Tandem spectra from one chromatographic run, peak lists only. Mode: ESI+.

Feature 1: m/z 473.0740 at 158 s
peaks = [(112.110, 0.105), (136.059, 0.138), (198.096, 0.117), (208.959, 0.158), (234.997, 0.111), (267.021, 1.000), (267.034, 0.174), (294.180, 0.076), (327.145, 0.073), (369.139, 0.090), (397.044, 0.092), (409.046, 0.096), (441.068, 0.418), (441.093, 0.073)]

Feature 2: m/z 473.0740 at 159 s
peaks = [(161.083, 0.082), (193.966, 0.071), (208.962, 0.168), (208.976, 0.149), (218.052, 0.101), (223.148, 0.104), (235.004, 0.162), (267.023, 1.000), (268.023, 0.116), (309.106, 0.068), (397.049, 0.135), (409.039, 0.109), (441.059, 0.401), (441.079, 0.318)]

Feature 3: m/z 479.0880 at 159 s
peaks = [(132.112, 0.062), (171.056, 0.139), (215.042, 0.152), (219.022, 0.114), (229.063, 0.092), (251.041, 0.275), (251.053, 1.000), (256.066, 0.079), (273.082, 0.535), (274.089, 0.136), (294.094, 0.079), (315.021, 0.091), (329.173, 0.096), (385.088, 0.072)]

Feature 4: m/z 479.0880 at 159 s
peaks = [(171.053, 0.100), (177.088, 0.071), (215.043, 0.229), (219.027, 0.057), (229.053, 0.079), (229.063, 0.101), (251.052, 1.000), (252.987, 0.049), (263.013, 0.053), (273.085, 0.294), (283.047, 0.054), (302.960, 0.053), (334.148, 0.057), (419.210, 0.042)]

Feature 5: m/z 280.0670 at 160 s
peaks = [(72.044, 0.138), (114.096, 0.141), (120.080, 0.632), (131.100, 0.115), (134.097, 0.135), (135.102, 0.147), (146.064, 0.142), (149.037, 0.130), (160.080, 0.130), (174.055, 0.118), (175.087, 0.133), (179.055, 0.170), (201.047, 0.334), (202.050, 1.000)]

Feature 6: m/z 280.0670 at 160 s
peaks = [(72.047, 0.190), (120.070, 0.157), (120.077, 0.229), (120.087, 0.211), (122.083, 0.166), (134.066, 0.157), (136.064, 0.244), (136.119, 0.157), (147.059, 0.154), (201.047, 0.928), (202.040, 0.260), (202.052, 1.000), (234.150, 0.175), (244.134, 0.202)]

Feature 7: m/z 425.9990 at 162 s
peaks = [(112.123, 0.155), (113.980, 0.145), (114.022, 0.134), (130.975, 0.165), (141.971, 0.129), (157.977, 0.134), (158.003, 1.000), (158.974, 0.293), (170.978, 0.196), (186.973, 0.168), (193.969, 0.173), (260.002, 0.905), (260.997, 0.147), (280.056, 0.124)]

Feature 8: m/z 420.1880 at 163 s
peaks = [(85.028, 0.171), (127.041, 0.244), (145.037, 0.130), (178.124, 0.221), (192.167, 0.237), (204.148, 0.214), (226.078, 0.174), (226.149, 0.548), (240.118, 0.187), (244.154, 1.000), (258.180, 0.174), (275.121, 0.151), (402.176, 0.197), (402.219, 0.294)]

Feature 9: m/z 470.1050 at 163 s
peaks = [(130.977, 0.069), (143.987, 0.055), (152.111, 0.051), (162.000, 0.070), (185.995, 0.053), (201.990, 0.238), (201.998, 0.088), (203.006, 0.089), (206.959, 0.052), (229.092, 0.130), (259.999, 0.058), (264.122, 0.089), (295.095, 1.000), (296.095, 0.129)]

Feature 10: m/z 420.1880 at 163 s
peaks = [(87.048, 0.262), (103.034, 0.144), (117.077, 0.174), (127.043, 0.330), (176.113, 0.138), (203.072, 0.156), (226.142, 0.415), (228.164, 0.233), (238.082, 0.133), (244.156, 1.000), (258.165, 0.259), (286.153, 0.150), (363.162, 0.292), (402.214, 0.221)]

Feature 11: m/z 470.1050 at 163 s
peaks = [(130.982, 0.111), (155.991, 0.060), (158.009, 0.098), (162.000, 0.054), (184.989, 0.070), (203.006, 0.139), (206.959, 0.084), (230.094, 0.067), (246.116, 0.101), (247.133, 0.051), (295.096, 1.000), (296.101, 0.131), (323.089, 0.051), (346.090, 0.051)]

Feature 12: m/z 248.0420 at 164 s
peaks = [(105.016, 0.086), (110.984, 0.165), (114.015, 0.142), (115.010, 0.142), (116.012, 0.067), (123.021, 1.000), (123.059, 0.090), (124.990, 0.067), (143.003, 0.147), (144.983, 0.119), (149.023, 0.093), (169.020, 0.080), (186.987, 0.140), (186.997, 0.138)]

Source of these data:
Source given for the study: cover crops
Preparation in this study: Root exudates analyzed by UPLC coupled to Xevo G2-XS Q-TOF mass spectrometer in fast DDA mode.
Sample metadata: material: root exudate
Data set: CoverCrop RootExudates LCMS/MS DDA
Keywords: cover crops
Accession: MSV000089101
